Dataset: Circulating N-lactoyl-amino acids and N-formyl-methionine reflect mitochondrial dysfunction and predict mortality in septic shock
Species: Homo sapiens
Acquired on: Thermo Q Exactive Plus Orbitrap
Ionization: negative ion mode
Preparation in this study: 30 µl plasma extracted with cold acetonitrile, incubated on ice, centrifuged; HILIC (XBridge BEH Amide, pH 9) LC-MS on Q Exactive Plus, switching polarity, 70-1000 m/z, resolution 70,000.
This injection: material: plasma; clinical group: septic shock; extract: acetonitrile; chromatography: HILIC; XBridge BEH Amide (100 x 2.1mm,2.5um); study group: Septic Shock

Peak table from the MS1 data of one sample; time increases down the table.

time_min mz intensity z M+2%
2.63 282.252 1.2e5 - -
2.63 206.077 1.2e5 - -
2.63 290.104 1.2e5 - -
2.63 963.598 1.1e5 - -
2.63 190.051 9.0e4 - -
2.64 193.072 9.1e5 - -
2.64 514.325 6.9e5 - -
2.64 443.169 4.5e5 - -
2.64 216.034 4.3e5 - -
2.64 203.129 3.3e5 - -
2.64 735.294 3.0e5 - -
2.64 176.057 1.9e5 - -
2.64 87.020 1.5e5 - -
2.64 173.082 1.4e5 - -
2.64 479.168 1.4e5 - -
2.64 213.008 1.4e5 - -
2.64 171.025 1.4e5 - -
2.64 429.196 1.3e5 - -
2.64 118.041 1.3e5 - -
2.64 429.162 1.2e5 - -
2.64 116.035 1.1e5 - -
2.64 284.196 9.3e4 - -
2.66 575.181 8.3e5 1 -
2.66 87.012 7.3e5 - -
2.66 513.176 6.6e5 1 -
2.66 89.013 4.5e5 - -
2.66 167.035 3.8e5 - -
2.66 137.036 3.5e5 - -
2.66 261.088 3.2e5 - -
2.66 782.367 3.0e5 1 -
2.66 84.009 2.9e5 - -
2.66 446.292 2.5e5 - -
2.66 391.042 2.2e5 - -
2.66 245.114 2.1e5 - -
2.66 337.168 2.1e5 - -
2.66 224.062 2.0e5 - -
2.66 349.104 2.0e5 - -
2.66 625.360 1.9e5 - -
2.66 451.213 1.9e5 - -
2.66 263.629 1.3e5 - -
2.66 199.088 8.7e4 - -
2.66 172.041 8.3e4 - -
2.68 121.030 9.6e5 1 -
2.68 169.027 4.2e5 - -
2.68 267.075 3.6e5 1 -
2.68 164.002 2.2e5 - -
2.68 117.051 1.9e5 - -
2.68 227.087 1.7e5 - -
2.68 270.155 1.7e5 - -
2.68 577.277 1.6e5 - -
2.68 233.067 1.5e5 - -
2.68 161.987 1.5e5 - -
2.68 115.004 1.4e5 - -
2.68 716.390 1.3e5 - -
2.68 123.009 1.1e5 - -
2.68 169.087 1.1e5 - -
2.68 897.621 9.3e4 - -
2.68 95.014 8.4e4 - -
2.70 308.071 2.7e5 - -
2.70 125.024 2.0e5 - -
2.70 117.097 1.9e5 - -
2.70 323.019 1.4e5 - -
2.70 352.104 1.1e5 - -
2.70 152.035 8.7e4 - -
2.70 441.196 8.0e4 - -
2.72 210.044 1.0e6 - -
2.72 281.070 6.3e5 - -
2.72 122.037 3.7e5 - -
2.72 114.020 3.7e5 - -
2.72 96.009 3.0e5 - -
2.72 484.284 2.6e5 - -
2.72 283.067 2.3e5 - -
2.72 259.100 2.1e5 - -
2.72 123.045 2.0e5 - -
2.74 221.067 9.3e5 1 -
2.74 166.027 4.2e5 - -
2.74 140.047 2.1e5 - -
2.74 333.110 1.4e5 - -
2.74 548.232 8.1e4 - -
2.74 330.110 8.0e4 - -
2.74 194.906 6.0e4 - -
2.76 128.035 5.1e5 - -
2.76 511.303 3.6e5 1 -
2.76 308.089 2.7e5 - -
2.76 165.092 2.5e5 - -
2.76 258.992 2.2e5 - -
2.76 71.050 1.9e5 - -
2.76 197.022 1.8e5 - -
2.76 407.146 1.6e5 - -
2.76 165.019 8.7e4 - -
2.76 199.038 8.3e4 - -
2.76 100.004 8.1e4 - -
2.76 249.061 8.0e4 - -
2.76 363.076 4.7e4 - -
2.78 143.108 7.3e5 - -
2.78 503.179 2.1e5 1 -
2.78 293.055 1.7e5 - -
2.78 87.020 6.0e4 - -
2.78 196.048 5.9e4 - -
2.80 145.026 6.6e5 - -
2.80 73.041 3.0e5 - -
2.80 257.078 2.5e5 - -
2.80 282.048 2.1e5 - -
2.80 210.089 1.8e5 - -
2.80 196.976 1.4e5 - -
2.80 594.340 6.2e4 - -
2.80 230.078 5.5e4 - -
2.80 126.020 4.7e4 - -
2.82 87.045 5.9e5 - -
2.82 117.052 2.7e5 - -
2.82 87.012 2.7e5 - -
2.82 87.006 2.4e5 - -
2.82 200.017 2.0e5 - -
2.82 173.046 6.4e4 - -
2.82 117.070 5.7e4 - -
2.82 203.002 4.7e4 - -
2.84 144.045 6.5e5 - -
2.84 197.007 3.6e5 - -
2.84 169.012 2.3e5 - -
2.84 163.061 9.7e4 - -
2.84 309.093 5.8e4 - -
2.84 129.031 4.9e4 - -
2.86 345.019 4.9e5 1 -
2.86 355.092 3.5e5 1 -
2.86 117.052 2.2e5 - -
2.86 358.102 1.2e5 - -
2.86 637.350 9.5e4 - -
2.86 172.022 7.6e4 - -
2.86 424.152 7.0e4 - -
2.86 353.066 6.2e4 - -
2.86 391.126 5.5e4 - -
2.86 434.136 5.3e4 - -
2.86 717.393 4.9e4 - -
2.86 624.283 4.7e4 - -
2.88 341.081 3.9e5 1 -
2.88 229.003 3.4e5 - -
2.88 302.042 2.6e5 - -
2.88 371.065 6.8e4 - -
2.88 227.054 6.6e4 - -
2.88 220.094 6.1e4 - -
2.88 155.072 4.8e4 - -
2.90 544.295 2.8e5 1 -
2.90 117.059 2.4e5 - -
2.90 300.040 2.1e5 - -
2.90 227.104 5.7e4 - -
2.92 215.010 1.8e5 - -
2.92 309.102 1.2e5 - -
2.92 303.052 8.2e4 - -
2.94 217.089 1.2e5 - -
2.94 117.061 9.9e4 - -
2.94 109.041 9.2e4 - -
2.94 87.013 6.8e4 - -
2.94 363.064 6.5e4 - -
2.96 87.012 1.5e5 - -
2.96 199.059 8.8e4 - -
2.96 758.276 6.3e4 - -
2.96 169.062 4.9e4 - -
2.96 191.029 4.8e4 - -
2.98 151.061 3.6e5 - -
2.98 427.151 1.9e5 - -
2.98 527.190 1.5e5 1 -
2.98 149.082 1.2e5 - -
2.98 295.808 9.1e4 - -
2.98 530.190 8.0e4 - -
2.98 330.071 6.8e4 - -
2.98 449.134 6.5e4 - -
2.98 191.010 5.2e4 - -
2.98 104.026 5.2e4 - -
3.00 284.089 5.3e5 1 -
3.00 111.009 1.6e5 - -
3.00 640.335 1.5e5 1 -
3.00 324.095 9.0e4 - -
3.00 447.127 6.7e4 - -
3.00 530.310 6.2e4 - -
3.00 531.283 4.9e4 - -
3.00 344.659 4.9e4 - -
3.02 161.046 6.8e5 - -
3.02 418.143 8.0e4 - -
3.02 281.090 7.8e4 - -
3.02 181.042 6.5e4 - -
3.02 576.227 6.2e4 - -
3.04 83.025 8.6e5 1 -
3.04 149.047 3.6e5 - -
3.04 341.110 2.5e5 1 -
3.04 159.030 2.4e5 - -
3.04 426.115 1.1e5 - -
3.04 135.057 1.0e5 - -
3.06 373.132 3.0e5 1 -
3.06 547.167 2.1e5 1 -
3.06 392.127 2.0e5 - -
3.06 393.122 1.8e5 - -
3.06 330.126 1.2e5 - -
3.06 159.103 1.2e5 - -
3.06 127.001 1.2e5 - -
3.06 263.054 9.7e4 - -
3.06 512.184 8.6e4 - -
3.06 106.041 6.6e4 - -
3.06 378.686 5.1e4 - -
3.06 463.148 4.8e4 - -
3.06 376.132 4.6e4 - -
3.08 99.007 9.2e4 - -
3.08 136.077 7.8e4 - -
3.08 203.033 7.7e4 - -
3.08 522.153 7.0e4 - -
3.08 135.012 6.8e4 - -
3.08 266.029 5.4e4 - -
3.10 460.217 5.5e5 1 -
3.10 337.120 6.9e4 - -
3.10 179.046 6.0e4 - -
3.10 301.011 5.9e4 - -
3.10 76.970 4.9e4 - -
3.12 124.002 1.9e5 - -
3.12 192.990 1.6e5 - -
3.12 186.056 5.4e4 - -
3.14 239.010 2.6e5 - -
3.14 273.993 1.8e5 - -
3.14 306.058 1.7e5 - -
3.14 435.090 1.6e5 - -
3.16 135.066 2.7e5 - -
3.16 195.088 2.0e5 - -
3.16 383.047 1.1e5 - -
3.16 171.043 9.9e4 - -
3.16 460.104 9.5e4 - -
3.16 421.093 7.6e4 - -
3.16 335.080 7.0e4 - -
3.18 339.051 6.5e5 1 -
3.18 425.121 4.8e5 - -
3.18 220.065 3.4e5 - -
3.18 317.066 2.2e5 - -
3.18 201.027 2.1e5 - -
3.18 269.091 1.5e5 - -
3.18 110.025 1.5e5 - -
3.18 381.064 1.5e5 - -
3.18 443.076 1.2e5 - -
3.18 367.046 9.9e4 - -
3.18 319.063 8.5e4 - -
3.18 303.084 8.4e4 - -
3.18 149.987 7.7e4 - -
3.18 83.014 6.5e4 - -
3.18 108.054 5.9e4 - -
3.18 196.843 5.2e4 - -
3.20 170.997 1.0e6 - -
3.20 152.884 7.7e5 - -
3.20 294.994 7.3e5 - -
3.20 288.923 7.2e5 - -
3.20 150.887 7.0e5 - -
3.20 286.926 7.0e5 - -
3.20 250.949 4.0e5 - -
3.20 496.193 3.8e5 1 32
3.20 262.621 3.5e5 2 -
3.20 92.026 2.9e5 - -
3.20 581.241 2.8e5 1 -
3.20 181.041 2.8e5 - -
3.20 290.920 2.7e5 - -
3.20 136.028 2.3e5 - -
3.20 112.047 2.0e5 - -
3.20 252.946 2.0e5 - -
3.20 293.998 1.6e5 - -
3.20 335.058 1.6e5 - -
3.20 152.940 1.4e5 - -
3.20 236.057 1.3e5 - -
3.20 245.026 1.2e5 - -
3.20 311.070 1.2e5 - -
3.20 112.040 1.1e5 - -
3.20 297.084 1.1e5 - -
3.20 518.175 1.1e5 - -
3.20 281.115 1.0e5 - -
3.20 320.066 9.4e4 - -
3.20 783.479 8.6e4 - -
3.20 200.057 8.2e4 - -
3.20 304.897 7.5e4 - -
3.20 215.015 7.2e4 - -
3.20 211.098 4.9e4 - -
3.22 136.892 8.3e5 - -
3.22 111.020 7.7e5 - -
3.22 349.034 4.5e5 1 29
3.22 333.061 4.3e5 - -
3.22 198.072 3.0e5 - -
3.22 147.030 2.6e5 - -
3.22 280.037 2.6e5 - -
3.22 309.102 1.9e5 - -
3.22 315.164 1.9e5 - -
3.22 476.183 1.8e5 1 -
3.22 464.302 1.5e5 - -
3.22 371.105 1.3e5 - -
3.22 281.020 1.1e5 - -
3.22 187.134 7.6e4 - -
3.22 333.137 7.6e4 - -
3.22 573.164 7.5e4 - -
3.22 236.093 6.6e4 - -
3.22 152.035 6.5e4 - -
3.22 219.124 6.3e4 - -
3.22 140.035 5.9e4 - -
3.22 325.110 5.3e4 - -
3.24 186.041 6.7e5 1 -
3.24 149.046 5.7e5 - -
3.24 453.177 4.7e5 1 -
3.24 98.967 3.5e5 - -
3.24 135.895 3.4e5 - -
3.24 211.061 3.1e5 - -
3.24 154.881 2.7e5 - -
3.24 134.061 2.3e5 - -
3.24 110.036 1.5e5 - -
3.24 219.037 1.4e5 - -
3.24 245.140 1.4e5 - -
3.24 255.088 1.0e5 - -
3.24 359.055 9.5e4 - -
3.24 329.153 9.3e4 - -
3.24 202.072 9.0e4 - -
3.24 271.041 9.0e4 - -
3.24 191.013 8.7e4 - -
3.24 134.047 8.0e4 - -
3.24 216.025 7.0e4 - -
3.24 425.291 6.8e4 - -
3.26 96.970 9.8e5 - -
3.26 161.009 7.4e5 - -
3.26 113.049 5.9e5 - -
3.26 484.284 4.2e5 1 31
3.26 267.109 3.9e5 1 -
3.26 204.030 3.4e5 - -
3.26 374.082 2.1e5 - -
3.26 214.028 2.0e5 - -
3.26 93.010 1.9e5 - -
3.26 162.023 1.9e5 - -
3.26 530.280 1.7e5 - -
3.26 115.004 1.6e5 - -
3.26 212.840 1.5e5 - -
3.26 433.236 1.1e5 - -
3.26 95.014 1.0e5 - -
3.26 137.892 1.0e5 - -
3.26 328.757 1.0e5 - -
3.26 651.375 9.6e4 - -
3.26 282.778 9.0e4 - -
3.26 259.130 9.0e4 - -
3.26 271.192 8.8e4 - -
3.26 231.099 8.8e4 - -
3.26 488.193 8.7e4 - -
3.26 292.071 8.7e4 - -
3.26 462.287 8.6e4 - -
3.26 166.861 8.0e4 - -
3.26 301.052 7.0e4 - -
3.26 167.837 7.0e4 - -
3.26 342.734 6.0e4 - -
3.26 195.103 5.7e4 - -
3.28 71.014 8.2e5 - -
3.28 281.070 7.7e5 1 40
3.28 263.064 6.9e5 - -
3.28 323.077 5.2e5 1 -
3.28 575.181 4.7e5 1 -
3.28 268.801 4.5e5 - -
3.28 267.135 4.3e5 - -
3.28 262.014 4.2e5 2 -
3.28 277.083 3.7e5 1 -
3.28 180.969 3.6e5 - -
3.28 283.109 3.2e5 - -
3.28 313.120 3.2e5 - -
3.28 210.843 2.8e5 - -
3.28 270.798 2.8e5 - -
3.28 257.078 2.5e5 - -
3.28 265.061 2.3e5 - -
3.28 257.151 1.9e5 - -
3.28 525.035 1.7e5 - -
3.28 347.054 1.6e5 - -
3.28 284.775 1.5e5 - -
3.28 260.114 1.4e5 - -
3.28 243.028 1.4e5 - -
3.28 302.066 1.3e5 - -
3.28 140.047 1.3e5 - -
3.28 414.233 1.3e5 - -
3.28 281.176 1.3e5 - -
3.28 326.760 1.3e5 - -
3.28 286.772 1.3e5 - -
3.28 605.333 1.3e5 - -
3.28 371.095 1.2e5 - -
3.28 389.182 1.1e5 - -
3.28 182.028 1.1e5 - -
3.28 173.057 1.1e5 - -
3.28 361.151 1.1e5 - -
3.28 669.386 1.0e5 - -
3.28 279.160 1.0e5 - -
3.28 272.795 1.0e5 - -
3.28 387.167 9.4e4 - -
3.28 419.221 9.4e4 - -
3.28 226.817 9.3e4 - -
3.28 269.176 8.9e4 - -
3.28 208.062 8.8e4 - -
3.28 353.056 8.8e4 - -
3.28 114.028 8.0e4 - -
3.28 483.072 7.8e4 - -
3.28 222.023 7.8e4 - -
3.28 398.105 7.7e4 - -
3.28 194.082 7.7e4 - -
3.30 287.087 5.6e5 2 -
3.30 230.013 3.9e5 - -
3.30 279.099 3.8e5 - -
3.30 108.902 3.6e5 - -
3.30 386.065 3.4e5 1 31
3.30 445.078 3.1e5 1 -
3.30 410.059 3.0e5 - -
3.30 526.248 2.7e5 1 -
